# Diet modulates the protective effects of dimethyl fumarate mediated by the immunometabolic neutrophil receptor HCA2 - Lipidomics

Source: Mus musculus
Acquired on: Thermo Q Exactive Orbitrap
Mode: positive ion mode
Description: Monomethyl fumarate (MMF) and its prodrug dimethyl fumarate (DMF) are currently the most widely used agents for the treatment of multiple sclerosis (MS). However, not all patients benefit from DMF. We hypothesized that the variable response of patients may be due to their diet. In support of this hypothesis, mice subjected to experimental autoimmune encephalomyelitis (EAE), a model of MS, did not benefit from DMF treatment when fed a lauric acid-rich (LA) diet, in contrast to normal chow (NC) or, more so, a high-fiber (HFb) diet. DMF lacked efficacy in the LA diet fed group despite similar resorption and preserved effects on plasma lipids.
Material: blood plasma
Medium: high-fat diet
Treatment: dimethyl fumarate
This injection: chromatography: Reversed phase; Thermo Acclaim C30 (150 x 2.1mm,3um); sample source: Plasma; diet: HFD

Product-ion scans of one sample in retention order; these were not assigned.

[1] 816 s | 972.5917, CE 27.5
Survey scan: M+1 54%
146.9823:100 653.5472:75 777.5300:49 91.9490:47 836.6093:32 86.0965:31 91.9553:28 632.3259:18 459.8845:17 116.0468:13

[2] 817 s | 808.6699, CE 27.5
184.0739:100 146.9821:29 625.5709:21 86.0968:16 264.2687:13 749.5565:9 91.9526:7 262.2534:6 603.5342:5

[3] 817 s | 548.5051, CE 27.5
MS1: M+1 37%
91.9505:100 306.7521:40 58.9721:38 64.0509:38 64.0542:37 112.0917:36 53.0466:36 58.8910:33

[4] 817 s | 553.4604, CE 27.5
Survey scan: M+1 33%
553.4601:100 91.9528:40 385.1863:34 359.3489:33 406.2140:30 60.9463:29 192.0094:28 102.0961:27 236.8354:27 67.0046:26

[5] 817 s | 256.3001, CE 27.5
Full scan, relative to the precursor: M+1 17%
256.3005:100 60.0811:2

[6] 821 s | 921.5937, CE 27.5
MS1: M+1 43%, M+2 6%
91.9530:100 146.9825:60 653.5539:52 670.6111:47 777.5352:34 736.1564:30 464.0996:29 663.5402:27 781.9799:27 303.1294:26

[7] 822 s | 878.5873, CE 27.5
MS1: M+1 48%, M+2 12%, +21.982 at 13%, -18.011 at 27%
146.9823:100 627.5352:82 751.5215:53 810.5939:49 91.9513:46 86.0967:44 605.5513:28 184.0742:26 547.2424:14 444.7234:14

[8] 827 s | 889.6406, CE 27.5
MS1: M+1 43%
638.5869:100 762.5768:68 86.0967:25 91.9527:22 146.9824:21 821.6476:14 445.4620:7 251.3103:6 340.2404:6

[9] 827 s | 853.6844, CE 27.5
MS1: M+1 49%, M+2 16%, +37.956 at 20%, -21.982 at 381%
184.0740:100 670.6136:52 91.9528:26 86.0968:20 185.0780:15 146.9819:14 794.6029:10 558.2472:8 463.4835:7 205.0706:7

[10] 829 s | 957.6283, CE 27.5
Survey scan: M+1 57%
638.5852:100 91.9500:86 762.5782:68 821.6520:32 403.7618:20 333.8603:20 256.0621:20 805.2662:20 249.1658:20

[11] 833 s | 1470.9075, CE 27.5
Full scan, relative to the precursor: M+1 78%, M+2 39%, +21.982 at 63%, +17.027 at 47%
204.0872:100 264.2693:76 186.0767:57 126.0553:29 138.0553:23 144.0659:22 618.6198:15 290.0868:14 168.0659:11 282.2797:11

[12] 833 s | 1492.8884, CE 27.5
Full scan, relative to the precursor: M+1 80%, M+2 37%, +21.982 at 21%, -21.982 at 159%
1185.7996:100 982.7208:9 1448.8986:4

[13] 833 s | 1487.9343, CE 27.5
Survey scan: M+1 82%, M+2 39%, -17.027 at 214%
204.0872:100 264.2692:60 186.0766:47 126.0553:21 618.6165:19 144.0660:17 138.0556:16 290.0874:14 600.6072:8 282.2793:7

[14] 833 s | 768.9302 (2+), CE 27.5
1185.8005:100 352.0626:63 184.0742:26 132.9876:8 1514.8514:7 1293.7554:6 1446.9363:6 131.7556:6 538.2700:5 1267.7325:5

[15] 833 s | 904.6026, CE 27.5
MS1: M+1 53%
146.9823:100 653.5446:64 91.9524:61 86.0966:41 777.5464:35 631.5629:31 124.0707:21 822.3762:17 673.7296:16 152.9155:14

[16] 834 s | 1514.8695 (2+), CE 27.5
1185.7996:100 1514.8782:36 1496.8558:15 1293.7987:11 934.6584:7 352.0604:7 982.7082:7 363.6942:6 239.1121:5 365.1081:4

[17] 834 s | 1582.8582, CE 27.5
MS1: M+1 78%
1185.7888:100 1257.2781:35 1174.4298:28 1193.9403:27 475.6316:22 199.1817:21 256.5330:19 303.9741:19 196.2090:17 161.9992:15

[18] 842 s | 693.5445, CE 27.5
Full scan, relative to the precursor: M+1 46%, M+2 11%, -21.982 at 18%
693.5446:100 91.9516:15 77.0598:6 411.2862:4

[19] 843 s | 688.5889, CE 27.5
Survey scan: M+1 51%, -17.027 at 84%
91.9511:100 579.3072:28 253.0762:26 99.9211:22

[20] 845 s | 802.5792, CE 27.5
184.0740:100

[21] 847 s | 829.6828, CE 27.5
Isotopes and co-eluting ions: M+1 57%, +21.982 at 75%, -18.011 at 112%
184.0739:100 91.9531:9 86.0970:5

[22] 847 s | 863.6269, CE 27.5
612.5709:100 736.5630:63 91.9517:38 146.9820:37 184.0735:29 86.0968:26 795.6400:14 680.5676:14 191.2235:9 473.3643:9

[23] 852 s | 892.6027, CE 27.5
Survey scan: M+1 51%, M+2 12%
184.0740:100 146.9822:43 641.5475:27 91.9532:26 86.0967:17 765.5385:15 824.5835:10 457.9013:7 235.2425:6 130.8834:6

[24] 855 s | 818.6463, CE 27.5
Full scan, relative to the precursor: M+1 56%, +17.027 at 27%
818.6519:100 184.0736:57 91.9505:19 515.1581:5 288.0172:5 214.0756:5 231.0843:5 435.3499:5 632.7164:4 332.6726:4

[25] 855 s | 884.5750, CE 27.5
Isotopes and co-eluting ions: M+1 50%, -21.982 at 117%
884.5746:100 91.9516:33 152.8465:10 584.2203:8 65.0140:7

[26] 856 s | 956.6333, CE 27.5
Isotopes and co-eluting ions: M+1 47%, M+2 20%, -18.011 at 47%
146.9819:100 705.5789:80 91.9486:71 91.9549:52 86.0966:43 683.5900:33 698.7513:25 524.5844:24 549.5906:24 190.9031:23

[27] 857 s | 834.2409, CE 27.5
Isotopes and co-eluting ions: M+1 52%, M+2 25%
355.0707:100 299.0626:99 239.0956:80 91.0577:73 357.0688:70 167.0559:59 356.0718:50 301.0602:40 359.0294:40 225.0437:33

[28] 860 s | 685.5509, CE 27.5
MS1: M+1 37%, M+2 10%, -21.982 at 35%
91.9514:100 629.6583:36 611.3970:29 282.2794:28

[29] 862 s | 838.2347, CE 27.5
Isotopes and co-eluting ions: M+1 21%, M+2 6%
184.0739:100 91.9534:19 86.0969:8 219.2666:6 91.0577:6 97.0283:6 263.0742:6 185.0779:5 190.1427:5 71.0361:5

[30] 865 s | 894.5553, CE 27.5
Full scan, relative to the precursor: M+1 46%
826.5721:100 91.9490:16 91.9549:13 184.0743:12 167.9804:8 555.0455:8 523.9113:8 386.6710:7 523.7494:7 148.9207:7

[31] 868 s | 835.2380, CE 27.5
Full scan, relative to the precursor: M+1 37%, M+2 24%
184.0741:100 652.5944:84 91.9485:65 91.9545:52 299.0630:47 146.9823:45 356.0695:42 239.0978:38 688.3009:36 144.0243:35

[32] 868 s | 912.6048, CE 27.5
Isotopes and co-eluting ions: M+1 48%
91.9530:100 785.5410:76 146.9821:56 86.0974:27 674.0701:27 75.9643:22 140.1550:20 123.9898:20

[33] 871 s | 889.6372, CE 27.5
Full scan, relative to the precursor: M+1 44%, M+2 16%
638.5877:100 762.5790:61 86.0967:27 91.9518:20 146.9821:19 821.6476:19 512.0686:7 763.1199:6 113.8386:5 64.8864:5

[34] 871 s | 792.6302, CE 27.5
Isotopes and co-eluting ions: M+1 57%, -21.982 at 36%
792.6357:100 184.0738:50 91.9488:12 91.9548:9 537.2949:6 88.0702:5 310.1704:5 785.8553:4 191.2196:4 315.6660:4

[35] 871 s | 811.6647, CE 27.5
184.0740:100 185.0771:7 91.9505:4 86.0967:4 146.9819:4

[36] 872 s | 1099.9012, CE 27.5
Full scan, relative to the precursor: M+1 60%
91.9527:100 1031.6882:61 241.2052:38 332.1598:38 384.4745:37 80.0860:30

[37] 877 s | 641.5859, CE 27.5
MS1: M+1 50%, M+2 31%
91.9500:100 57.0705:78 85.1016:67 623.6183:65 71.0859:63 60.0450:52 57.0340:46 104.8555:32 390.3228:31

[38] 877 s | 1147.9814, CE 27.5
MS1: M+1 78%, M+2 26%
617.5168:100 91.9520:47 395.8211:14 553.4637:13 121.1550:13 730.2148:13 196.7698:12 162.8004:12

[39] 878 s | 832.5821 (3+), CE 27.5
184.0741:100 649.5184:85 773.5148:40 355.0694:35 832.5844:34 1099.5880:26 966.7147:21 299.0623:20 264.1621:18 397.0458:16

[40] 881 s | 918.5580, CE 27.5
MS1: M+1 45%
850.5707:100 184.0744:28 91.9533:26 151.1380:11 607.8271:10

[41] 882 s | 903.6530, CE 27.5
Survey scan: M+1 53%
652.6017:100 776.5955:57 86.0966:24 835.6689:15 146.9821:15 91.9539:5

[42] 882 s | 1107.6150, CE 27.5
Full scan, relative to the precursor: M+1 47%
776.5930:100 652.6051:94 91.9546:52 835.6609:52 91.9485:44 86.0967:22 739.2915:20 1012.6945:19 779.2267:19 602.2222:18

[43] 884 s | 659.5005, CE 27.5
91.9528:100 646.3979:27 358.3432:24 279.8625:20 246.0385:19 76.9950:18 61.9027:17

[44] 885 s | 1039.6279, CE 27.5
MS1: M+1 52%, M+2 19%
652.6017:100 776.5933:83 835.6668:34 86.0968:21 91.9542:14 91.9482:11 146.9821:7 862.1239:6 665.8165:6 414.0558:6

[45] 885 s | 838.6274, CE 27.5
655.6138:100 184.0738:63 146.9822:45 779.6064:41 654.6096:39 86.0967:32 653.6048:25 91.9506:14 87.0997:12 148.9872:5

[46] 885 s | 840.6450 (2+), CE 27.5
184.0739:100 1598.1101:5

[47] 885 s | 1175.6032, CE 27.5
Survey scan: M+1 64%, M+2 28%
91.9527:100 652.6020:64 776.5898:59 835.6677:46 209.2405:18 422.6544:18 198.1387:18 318.3855:17

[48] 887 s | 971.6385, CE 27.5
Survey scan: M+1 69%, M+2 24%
652.6021:100 776.5952:52 86.0966:21 835.6599:13 146.9821:11 91.9497:11

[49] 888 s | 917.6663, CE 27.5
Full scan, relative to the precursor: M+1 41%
652.6030:100 776.5932:52 184.0738:39 91.9533:20 86.0967:14 835.6681:14 146.9823:11 92.9941:6 214.0718:6

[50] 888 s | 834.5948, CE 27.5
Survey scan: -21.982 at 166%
184.0738:100 91.9538:23 91.9482:20 86.0966:16 652.8057:11 645.5052:11 146.9824:11 329.1069:10 140.1848:10 652.6059:10

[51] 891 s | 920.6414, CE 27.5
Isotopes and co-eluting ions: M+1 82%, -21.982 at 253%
652.5987:100 91.9501:59 776.5892:45 86.0967:36 184.0747:29 146.9821:20 835.6716:18 570.3264:16 544.2180:15 713.0034:14

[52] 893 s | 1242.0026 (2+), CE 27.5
652.6023:100 776.5950:95 835.6689:50 653.6067:31 777.5989:30 836.6705:19

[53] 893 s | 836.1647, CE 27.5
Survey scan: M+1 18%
652.6021:100 86.0966:34 776.5964:29 146.9823:27 653.6066:21 777.5992:9 91.9508:9 612.6095:4

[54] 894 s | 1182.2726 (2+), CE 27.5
1199.8158:100 652.6015:80 776.6002:75 1528.8807:55 835.6704:43 834.6865:15 996.7462:14 2253.4668:14 1307.8138:12 1121.1455:11

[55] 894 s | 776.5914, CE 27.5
184.0741:100 652.6032:67 91.9529:38 146.9825:26 185.0777:20 352.0640:17 239.0968:17 241.0943:14 167.0570:12 91.9467:11

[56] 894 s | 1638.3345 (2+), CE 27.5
776.5975:100 653.6063:70 777.6028:61 652.6060:61 835.6743:57 3174.7266:31 836.6791:29 1832.8090:23 856.8839:21 290.8005:20

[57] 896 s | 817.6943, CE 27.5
184.0740:100 185.0774:15 186.0783:5

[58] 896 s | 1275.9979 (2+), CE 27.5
776.5942:100 652.6019:87 835.6682:66 653.6039:22 777.5936:22 836.6800:20 1467.3170:5 627.3948:4

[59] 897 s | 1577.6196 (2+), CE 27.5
776.5981:100 652.6027:91 1199.8168:88 835.6672:66 653.6096:54 1200.8204:53 836.6727:38 777.5978:27 2112.2395:19 2876.0217:19

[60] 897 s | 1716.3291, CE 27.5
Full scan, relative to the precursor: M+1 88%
652.6023:100 776.5934:91 835.6707:45 1333.2678:15 647.4220:13 555.2297:12 234.5171:11 256.2192:11 305.5490:10 206.8335:10
